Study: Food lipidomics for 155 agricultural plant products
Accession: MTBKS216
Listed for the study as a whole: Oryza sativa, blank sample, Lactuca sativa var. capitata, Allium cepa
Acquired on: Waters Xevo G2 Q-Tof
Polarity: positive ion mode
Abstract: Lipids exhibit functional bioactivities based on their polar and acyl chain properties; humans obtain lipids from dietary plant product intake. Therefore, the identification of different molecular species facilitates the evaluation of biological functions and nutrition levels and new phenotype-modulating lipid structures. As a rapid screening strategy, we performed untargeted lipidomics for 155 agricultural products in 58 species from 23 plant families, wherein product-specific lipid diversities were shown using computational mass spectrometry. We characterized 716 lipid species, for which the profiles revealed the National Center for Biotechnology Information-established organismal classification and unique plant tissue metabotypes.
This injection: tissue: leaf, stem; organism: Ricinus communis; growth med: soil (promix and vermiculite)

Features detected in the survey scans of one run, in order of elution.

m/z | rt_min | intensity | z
381.0797 | 0.23 | 4.7e3 | 1
365.1064 | 0.23 | 4.1e3 | -
619.0932 | 0.24 | 9.3e3 | -
806.1413 | 0.24 | 5.3e3 | -
467.0833 | 0.24 | 4.0e3 | -
654.1326 | 0.24 | 3.6e3 | 1
620.1076 | 0.24 | 2.4e3 | -
165.0665 | 0.27 | 2.6e6 | 1
203.0213 | 0.27 | 4.7e5 | 1
329.1236 | 0.27 | 5.2e4 | -
187.0474 | 0.27 | 4.2e4 | -
303.0495 | 0.27 | 1.7e4 | 1
182.0925 | 0.27 | 1.3e4 | -
165.2718 | 0.27 | 1.3e4 | -
449.1061 | 0.27 | 9.5e3 | -
595.1660 | 0.27 | 7.6e3 | 1
1042.1743 | 0.27 | 5.3e3 | 1
611.1594 | 0.27 | 5.3e3 | -
138.0545 | 0.27 | 2.8e3 | 1
346.1514 | 0.27 | 2.7e3 | -
166.1015 | 0.27 | 2.4e3 | -
287.0544 | 0.30 | 1.9e4 | 1
209.1527 | 0.34 | 2.4e3 | -
442.2636 | 0.37 | 3.4e3 | -
249.2067 | 0.58 | 2.1e3 | -
267.1847 | 0.79 | 4.2e3 | -
268.1907 | 0.79 | 2.0e3 | -
293.2095 | 0.89 | 2.7e3 | -
293.2119 | 0.91 | 2.5e3 | -
279.1582 | 1.27 | 5.4e3 | 1
149.0234 | 1.29 | 1.7e4 | 1
209.0799 | 1.30 | 2.6e3 | -
205.0859 | 1.31 | 3.5e3 | 1
318.2996 | 1.51 | 9.1e3 | 1
409.2732 | 1.52 | 6.4e3 | 1
583.4128 | 1.60 | 3.7e3 | 1
583.4172 | 1.68 | 2.1e3 | 1
409.2719 | 1.72 | 2.7e3 | -
520.3383 | 1.72 | 2.1e3 | -
618.4278 | 1.75 | 2.5e3 | -
1040.5775 | 1.78 | 2.7e3 | -
487.2960 | 1.79 | 5.6e3 | 1
1039.8224 | 1.79 | 3.6e3 | 2
504.3225 | 1.80 | 1.1e4 | 1
1040.0720 | 1.80 | 4.2e3 | -
518.3321 | 1.81 | 2.2e3 | -
496.3400 | 1.89 | 3.6e3 | -
618.4262 | 1.90 | 2.6e3 | -
496.3375 | 1.92 | 4.3e3 | 1
353.2677 | 1.99 | 4.8e3 | -
393.2764 | 1.99 | 3.3e3 | 1
375.2689 | 1.99 | 2.9e3 | -
375.2620 | 1.99 | 3.7e3 | 1
618.4265 | 2.04 | 1.2e4 | -
619.4319 | 2.04 | 1.0e4 | 1
275.2370 | 2.14 | 2.0e3 | -
1036.0728 | 2.16 | 1.9e4 | 2
1035.8216 | 2.16 | 1.6e4 | 2
1035.5691 | 2.16 | 6.8e3 | -
566.3802 | 2.17 | 1.6e5 | 1
383.3150 | 2.17 | 5.7e3 | -
786.4816 | 2.17 | 5.1e3 | 1
791.4362 | 2.19 | 5.4e3 | 1
742.4700 | 2.22 | 7.4e3 | 1
301.2534 | 2.23 | 1.2e4 | -
747.4249 | 2.23 | 4.0e3 | -
379.2858 | 2.23 | 2.0e3 | 1
617.4150 | 2.27 | 2.1e3 | -
315.2545 | 2.28 | 2.8e4 | 1
241.1822 | 2.28 | 2.7e3 | -
259.1924 | 2.28 | 2.1e3 | -
1032.0738 | 2.30 | 1.3e4 | 2
1031.8269 | 2.30 | 1.1e4 | 2
731.4356 | 2.33 | 3.1e3 | -
593.2716 | 2.33 | 2.6e3 | 1
720.4820 | 2.33 | 2.4e3 | 1
726.4747 | 2.34 | 6.5e3 | 1
646.4556 | 2.34 | 3.2e3 | -
256.2646 | 2.36 | 3.3e3 | -
303.2688 | 2.43 | 2.3e4 | 1
321.2793 | 2.43 | 6.8e3 | -
277.2532 | 2.45 | 1.5e4 | 1
1154.3295 | 2.45 | 9.4e3 | 1
1154.6645 | 2.45 | 8.3e3 | 1
1154.9967 | 2.45 | 5.5e3 | -
295.2631 | 2.45 | 4.4e3 | -
398.3266 | 2.45 | 3.4e3 | -
638.4404 | 2.48 | 2.4e3 | 1
565.4018 | 2.49 | 1.0e4 | -
696.4793 | 2.51 | 4.1e3 | -
181.1244 | 2.51 | 3.2e3 | -
654.4310 | 2.53 | 5.6e3 | 1
583.4128 | 2.54 | 3.0e4 | 1
601.4212 | 2.56 | 1.0e5 | 1
600.4149 | 2.56 | 7.8e4 | -
303.2689 | 2.56 | 7.6e3 | 1
399.3103 | 2.56 | 5.7e3 | -
599.4082 | 2.58 | 5.5e3 | -
566.4057 | 2.58 | 3.4e3 | -
567.4113 | 2.61 | 2.4e3 | -
